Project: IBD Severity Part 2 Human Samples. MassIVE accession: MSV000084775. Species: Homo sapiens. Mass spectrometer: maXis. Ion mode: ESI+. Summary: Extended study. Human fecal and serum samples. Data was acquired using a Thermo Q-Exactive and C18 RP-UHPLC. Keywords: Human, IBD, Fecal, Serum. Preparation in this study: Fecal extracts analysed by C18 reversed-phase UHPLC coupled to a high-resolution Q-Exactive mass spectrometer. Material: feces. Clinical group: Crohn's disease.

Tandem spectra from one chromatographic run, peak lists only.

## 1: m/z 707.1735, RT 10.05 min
[
[74.049, 8]
[115.967, 8]
[223.067, 9]
[224.061, 6]
[225.062, 8]
[226.044, 7]
[268.986, 7]
[286.020, 7]
[297.081, 14]
[298.089, 8]
[299.074, 15]
[300.065, 6]
[341.011, 13]
[342.025, 9]
[352.794, 5]
[355.065, 26]
[356.070, 13]
[357.068, 38]
[358.059, 7]
[359.036, 10]
[360.030, 20]
[371.099, 21]
[373.098, 15]
[430.092, 13]
[431.092, 26]
[493.726, 6]
[551.329, 9]
[663.456, 6]
[707.169, 999]
]

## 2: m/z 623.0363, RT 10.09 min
[
[329.955, 42]
[331.960, 58]
[351.962, 44]
[353.948, 29]
[373.966, 49]
[393.970, 102]
[413.974, 175]
[415.974, 80]
[455.984, 92]
[475.996, 159]
[477.988, 255]
[478.983, 34]
[540.006, 889]
[541.011, 80]
[558.016, 231]
[559.016, 51]
[623.031, 999]
]

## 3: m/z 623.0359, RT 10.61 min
[
[184.893, 37]
[289.948, 41]
[311.954, 39]
[331.959, 45]
[333.951, 40]
[351.959, 63]
[352.950, 39]
[393.972, 105]
[395.965, 35]
[413.979, 78]
[415.969, 59]
[455.984, 112]
[457.985, 115]
[475.994, 131]
[477.991, 316]
[519.995, 42]
[540.005, 999]
[541.009, 94]
[558.021, 253]
[559.025, 45]
[623.033, 796]
]

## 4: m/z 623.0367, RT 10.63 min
[
[90.977, 63]
[125.994, 59]
[184.893, 42]
[197.079, 49]
[269.941, 77]
[289.949, 58]
[312.923, 44]
[331.953, 103]
[351.968, 98]
[373.967, 59]
[393.973, 184]
[413.977, 135]
[415.970, 92]
[455.985, 169]
[457.984, 52]
[475.997, 172]
[477.989, 298]
[540.003, 892]
[541.009, 187]
[558.019, 238]
[559.025, 57]
[623.032, 999]
]

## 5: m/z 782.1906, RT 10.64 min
[
[216.926, 55]
[218.919, 65]
[226.950, 63]
[301.059, 55]
[359.026, 58]
[429.087, 90]
[486.051, 44]
[501.105, 60]
[747.459, 46]
[782.191, 999]
]

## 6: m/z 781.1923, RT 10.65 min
[
[124.090, 16]
[189.049, 16]
[221.086, 16]
[223.061, 41]
[225.047, 16]
[226.042, 15]
[226.951, 16]
[237.068, 14]
[267.000, 51]
[269.009, 15]
[281.045, 16]
[297.080, 25]
[299.066, 52]
[300.070, 18]
[301.057, 30]
[315.195, 16]
[341.019, 20]
[344.029, 15]
[355.072, 53]
[356.070, 77]
[357.070, 64]
[359.034, 24]
[360.034, 18]
[361.020, 18]
[371.099, 36]
[372.102, 30]
[373.107, 23]
[410.194, 14]
[429.082, 18]
[430.091, 19]
[447.119, 15]
[505.098, 15]
[779.541, 19]
[781.186, 999]
]

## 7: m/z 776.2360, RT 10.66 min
[
[73.048, 99]
[132.987, 58]
[149.047, 63]
[190.926, 62]
[223.064, 316]
[224.066, 132]
[225.057, 73]
[267.008, 58]
[281.050, 285]
[282.055, 69]
[285.010, 194]
[297.082, 180]
[299.024, 75]
[299.059, 461]
[300.064, 163]
[339.160, 63]
[341.019, 161]
[355.069, 999]
[356.073, 255]
[357.064, 162]
[358.087, 69]
[359.028, 392]
[360.025, 129]
[361.022, 87]
[371.103, 491]
[372.102, 135]
[373.101, 182]
[416.038, 56]
[429.086, 318]
[430.085, 186]
[431.106, 91]
[445.115, 128]
[446.127, 106]
[447.125, 108]
[503.097, 64]
[505.094, 56]
]

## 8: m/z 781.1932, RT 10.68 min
[
[107.967, 10]
[149.048, 10]
[167.053, 9]
[181.076, 9]
[216.926, 12]
[223.063, 38]
[224.068, 10]
[225.059, 10]
[281.053, 29]
[282.050, 9]
[286.009, 16]
[297.076, 12]
[298.087, 21]
[299.062, 33]
[300.065, 33]
[301.061, 23]
[302.062, 17]
[341.015, 10]
[355.072, 71]
[356.070, 63]
[357.069, 44]
[359.027, 36]
[360.034, 23]
[361.026, 16]
[371.102, 43]
[372.104, 47]
[373.100, 10]
[417.029, 9]
[429.083, 13]
[430.090, 15]
[431.082, 26]
[446.119, 15]
[447.121, 11]
[448.132, 9]
[779.527, 11]
[781.188, 999]
]

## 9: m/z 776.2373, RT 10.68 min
[
[149.044, 85]
[167.054, 50]
[218.920, 47]
[223.063, 299]
[224.069, 135]
[225.043, 64]
[266.997, 46]
[268.007, 51]
[281.052, 121]
[283.112, 48]
[285.013, 55]
[297.085, 144]
[299.064, 452]
[300.063, 119]
[301.055, 71]
[341.022, 71]
[355.070, 999]
[356.069, 268]
[357.067, 209]
[358.071, 59]
[359.031, 356]
[360.030, 93]
[361.027, 156]
[371.101, 740]
[372.097, 102]
[373.103, 240]
[374.096, 55]
[415.043, 100]
[429.091, 233]
[430.093, 151]
[431.201, 52]
[445.124, 175]
[448.118, 44]
[503.111, 110]
[504.115, 52]
[772.669, 66]
]

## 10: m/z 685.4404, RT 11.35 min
[
[80.949, 91]
[90.975, 61]
[117.959, 56]
[158.967, 99]
[182.894, 68]
[205.048, 68]
[216.922, 164]
[218.918, 72]
[226.954, 297]
[237.111, 65]
[272.975, 46]
[295.154, 47]
[410.854, 46]
[685.436, 999]
]

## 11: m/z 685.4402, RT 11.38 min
[
[80.947, 86]
[137.060, 52]
[158.965, 125]
[206.900, 49]
[216.921, 58]
[218.925, 47]
[226.952, 194]
[295.106, 44]
[685.435, 999]
]

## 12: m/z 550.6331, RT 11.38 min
[
[82.945, 211]
[90.979, 65]
[101.059, 67]
[107.969, 102]
[184.889, 103]
[200.956, 58]
[218.922, 64]
[226.951, 71]
[244.892, 62]
[341.149, 57]
[351.184, 54]
[547.391, 70]
[548.909, 57]
[550.628, 999]
]

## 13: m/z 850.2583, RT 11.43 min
[
[149.045, 89]
[151.025, 96]
[158.963, 97]
[167.057, 87]
[223.065, 412]
[224.066, 112]
[225.058, 78]
[226.954, 262]
[281.049, 130]
[282.068, 125]
[297.083, 152]
[299.060, 187]
[300.062, 152]
[342.032, 69]
[352.891, 73]
[354.895, 69]
[355.069, 999]
[356.072, 305]
[357.072, 135]
[359.031, 160]
[371.100, 719]
[372.104, 221]
[373.040, 79]
[373.098, 147]
[429.088, 482]
[430.084, 89]
[445.120, 293]
[446.119, 129]
[447.125, 92]
[503.112, 108]
[518.983, 78]
[553.332, 84]
[576.895, 106]
[682.985, 72]
]

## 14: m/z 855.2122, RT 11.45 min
[
[108.865, 24]
[137.056, 32]
[158.966, 40]
[169.054, 34]
[216.923, 38]
[223.064, 56]
[224.061, 31]
[225.062, 23]
[226.955, 136]
[281.047, 30]
[285.015, 27]
[299.068, 39]
[300.091, 30]
[301.061, 42]
[342.020, 24]
[355.073, 111]
[356.071, 68]
[357.068, 85]
[358.077, 23]
[359.031, 62]
[359.068, 26]
[360.030, 50]
[371.101, 38]
[372.101, 93]
[373.094, 71]
[374.090, 23]
[429.092, 79]
[430.089, 79]
[431.091, 84]
[445.113, 24]
[446.130, 24]
[855.206, 999]
]

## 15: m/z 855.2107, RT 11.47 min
[
[226.953, 45]
[227.954, 46]
[265.105, 45]
[267.002, 47]
[300.062, 56]
[301.051, 43]
[341.021, 78]
[343.028, 53]
[352.912, 47]
[355.073, 188]
[356.071, 148]
[357.074, 95]
[371.098, 140]
[372.102, 57]
[373.105, 85]
[381.928, 44]
[407.263, 57]
[420.880, 69]
[429.083, 81]
[447.114, 65]
[855.213, 999]
]

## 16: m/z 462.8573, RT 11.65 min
[
[64.978, 91]
[80.948, 164]
[82.945, 91]
[90.977, 999]
[107.966, 51]
[115.964, 51]
[120.988, 34]
[123.042, 80]
[123.080, 51]
[132.988, 73]
[153.051, 35]
[158.964, 438]
[163.073, 44]
[181.085, 43]
[184.889, 66]
[189.050, 35]
[193.085, 106]
[209.079, 39]
[216.925, 41]
[223.065, 46]
[223.095, 36]
[226.953, 242]
[235.130, 42]
[237.109, 73]
[291.159, 37]
[293.128, 38]
[295.151, 31]
[309.167, 35]
[407.207, 45]
[459.244, 31]
[459.303, 42]
[459.344, 38]
[460.318, 45]
[460.387, 32]
[461.227, 57]
[461.324, 71]
]

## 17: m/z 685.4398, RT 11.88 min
[
[158.966, 53]
[216.923, 242]
[218.919, 42]
[226.953, 110]
[265.108, 48]
[343.220, 45]
[433.181, 43]
[558.605, 42]
[614.981, 46]
[683.349, 65]
[685.433, 999]
]

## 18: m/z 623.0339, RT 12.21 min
[
[64.978, 52]
[80.948, 54]
[90.977, 98]
[114.886, 56]
[158.965, 110]
[200.953, 59]
[203.077, 87]
[216.924, 176]
[226.954, 257]
[248.983, 63]
[291.934, 67]
[349.968, 108]
[371.971, 59]
[393.972, 128]
[413.985, 66]
[415.975, 67]
[455.987, 155]
[475.995, 99]
[477.987, 231]
[478.993, 101]
[532.053, 58]
[540.005, 608]
[558.014, 99]
[620.418, 85]
[621.404, 68]
[623.029, 999]
]

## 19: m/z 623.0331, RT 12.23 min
[
[80.949, 144]
[158.964, 93]
[200.953, 129]
[211.098, 101]
[216.922, 334]
[218.923, 91]
[226.950, 484]
[249.148, 91]
[280.898, 152]
[319.025, 93]
[323.143, 113]
[329.951, 135]
[333.960, 144]
[372.963, 87]
[393.980, 144]
[415.971, 81]
[416.966, 83]
[455.976, 129]
[475.998, 139]
[477.992, 464]
[540.008, 881]
[541.010, 111]
[558.013, 241]
[621.402, 107]
[623.033, 999]
]

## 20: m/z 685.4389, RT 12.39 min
[
[158.963, 108]
[216.925, 127]
[218.922, 52]
[226.949, 214]
[288.156, 42]
[683.647, 69]
[685.439, 999]
]

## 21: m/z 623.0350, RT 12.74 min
[
[90.979, 108]
[158.966, 337]
[200.952, 175]
[212.993, 102]
[216.923, 627]
[226.952, 445]
[318.957, 75]
[329.962, 102]
[353.959, 73]
[415.972, 85]
[455.981, 82]
[475.998, 118]
[477.990, 426]
[478.982, 98]
[540.009, 999]
[541.019, 81]
[558.015, 207]
[602.421, 76]
[619.442, 102]
[620.403, 82]
[623.031, 855]
]

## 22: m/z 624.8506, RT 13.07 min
[
[90.978, 50]
[158.965, 76]
[216.921, 93]
[226.952, 166]
[477.986, 38]
[540.006, 100]
[558.014, 46]
[622.027, 999]
[623.032, 198]
]

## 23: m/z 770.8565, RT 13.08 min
[
[90.979, 52]
[158.964, 81]
[200.951, 144]
[216.923, 152]
[226.952, 999]
[262.955, 39]
[276.885, 55]
[294.938, 61]
[295.950, 37]
[306.894, 48]
[342.870, 41]
[359.889, 38]
[362.924, 201]
[363.928, 39]
[402.822, 44]
[420.878, 42]
[430.911, 176]
[498.904, 72]
]

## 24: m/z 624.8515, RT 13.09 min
[
[90.979, 44]
[158.966, 48]
[216.924, 143]
[218.921, 50]
[226.951, 244]
[415.967, 32]
[475.989, 35]
[477.990, 66]
[540.004, 170]
[541.010, 35]
[558.015, 66]
[622.029, 999]
[623.032, 172]
]

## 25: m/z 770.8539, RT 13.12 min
[
[90.977, 45]
[158.965, 101]
[200.951, 92]
[216.923, 64]
[226.952, 999]
[232.907, 38]
[234.913, 31]
[294.938, 87]
[295.937, 40]
[362.926, 353]
[430.913, 138]
[498.903, 51]
]

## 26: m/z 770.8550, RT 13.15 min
[
[158.966, 105]
[226.952, 999]
[227.957, 47]
[228.956, 35]
[294.937, 88]
[362.927, 502]
[363.927, 55]
[430.913, 281]
[431.917, 42]
[498.904, 71]
]

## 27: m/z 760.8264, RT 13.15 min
[
[80.951, 33]
[90.977, 123]
[101.070, 38]
[158.964, 214]
[200.954, 92]
[216.923, 414]
[218.921, 172]
[226.952, 999]
[236.909, 41]
[282.899, 43]
[286.906, 98]
[292.130, 33]
[294.936, 34]
[336.921, 33]
[352.899, 419]
[354.895, 160]
[362.930, 134]
[395.892, 33]
[420.881, 241]
[430.913, 126]
[488.874, 55]
[556.869, 41]
[568.835, 32]
]

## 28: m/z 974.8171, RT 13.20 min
[
[90.977, 73]
[158.965, 175]
[226.953, 645]
[362.924, 489]
[420.878, 48]
[430.915, 999]
[472.911, 53]
[498.898, 233]
[499.900, 62]
[504.859, 48]
[566.886, 440]
[568.834, 66]
[569.836, 49]
[634.880, 203]
[635.887, 48]
[702.867, 177]
[770.863, 54]
]

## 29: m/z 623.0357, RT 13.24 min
[
[90.974, 50]
[158.965, 37]
[216.928, 40]
[226.952, 73]
[269.937, 37]
[280.896, 48]
[292.929, 38]
[333.947, 53]
[336.948, 39]
[351.961, 38]
[393.968, 103]
[413.977, 148]
[415.973, 131]
[455.986, 94]
[457.997, 64]
[475.995, 150]
[477.991, 218]
[478.997, 46]
[540.007, 763]
[541.011, 88]
[558.017, 325]
[559.024, 44]
[623.036, 999]
]

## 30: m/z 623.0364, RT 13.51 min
[
[287.946, 53]
[331.954, 90]
[351.963, 80]
[353.955, 41]
[393.974, 161]
[413.981, 141]
[415.975, 82]
[455.985, 166]
[475.993, 170]
[477.990, 303]
[478.993, 40]
[540.005, 930]
[541.006, 95]
[558.017, 258]
[559.026, 39]
[623.032, 999]
]

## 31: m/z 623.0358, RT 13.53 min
[
[289.945, 47]
[331.956, 48]
[351.959, 55]
[353.957, 57]
[393.971, 103]
[413.978, 100]
[415.970, 102]
[455.990, 123]
[457.985, 38]
[475.990, 130]
[477.989, 315]
[540.007, 898]
[541.011, 76]
[558.016, 285]
[623.033, 999]
]

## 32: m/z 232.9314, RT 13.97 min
[
[56.965, 213]
[71.930, 101]
[72.938, 307]
[83.953, 70]
[84.961, 999]
[90.905, 71]
[97.993, 71]
[98.979, 64]
[102.972, 105]
[107.061, 72]
[107.929, 65]
[112.924, 124]
[112.989, 77]
[113.964, 96]
[115.999, 104]
[119.086, 64]
[120.952, 104]
[136.931, 80]
[140.917, 63]
[152.965, 77]
[160.910, 242]
[162.899, 73]
[168.925, 395]
[176.932, 121]
[177.914, 82]
[178.919, 65]
[180.919, 82]
[181.916, 70]
[185.927, 69]
[186.934, 231]
[187.955, 103]
[188.924, 119]
[201.922, 83]
[203.936, 100]
[206.940, 64]
[209.951, 79]
]
